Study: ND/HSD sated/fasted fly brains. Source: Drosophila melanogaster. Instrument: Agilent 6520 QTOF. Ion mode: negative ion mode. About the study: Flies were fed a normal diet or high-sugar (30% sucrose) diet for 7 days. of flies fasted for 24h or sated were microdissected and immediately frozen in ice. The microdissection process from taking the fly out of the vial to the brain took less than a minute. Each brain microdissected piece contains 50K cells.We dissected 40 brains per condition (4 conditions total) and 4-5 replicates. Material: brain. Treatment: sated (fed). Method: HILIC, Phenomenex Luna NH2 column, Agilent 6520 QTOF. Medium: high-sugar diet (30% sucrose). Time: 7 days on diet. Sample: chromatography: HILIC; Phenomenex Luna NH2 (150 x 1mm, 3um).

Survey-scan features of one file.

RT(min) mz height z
14.58 223.018 8.2e2 -
14.58 227.200 8.1e2 -
14.58 216.920 8.1e2 -
14.58 235.177 7.6e2 -
14.60 194.939 3.2e3 1
14.60 207.069 2.9e3 -
14.60 98.952 2.0e3 -
14.60 310.886 1.9e3 -
14.60 173.957 1.8e3 -
14.60 244.905 1.7e3 -
14.60 176.929 1.6e3 -
14.60 143.107 1.1e3 -
14.60 210.914 9.6e2 -
14.60 214.927 9.2e2 -
14.60 171.137 9.0e2 -
14.60 258.987 8.4e2 -
14.60 178.058 8.3e2 -
14.61 134.972 1.7e3 -
14.61 255.233 1.6e3 -
14.61 158.950 1.0e3 -
14.61 316.880 8.3e2 -
14.61 124.964 8.0e2 -
14.61 233.046 7.7e2 -
14.71 176.044 8.8e2 -
14.71 233.925 8.6e2 -
14.73 180.943 8.3e2 -
14.78 310.883 1.6e3 -
14.80 217.001 1.0e3 -
14.80 270.929 8.7e2 -
14.80 234.921 7.7e2 -
14.86 174.955 1.3e3 -
14.90 244.905 1.2e3 -
14.90 198.908 8.3e2 -
14.95 270.934 8.9e2 -
14.96 254.902 9.9e2 -
14.96 214.927 8.5e2 -
14.96 180.938 8.1e2 -
14.98 234.925 1.0e3 -
14.98 210.917 9.1e2 -
15.00 230.920 9.9e2 -
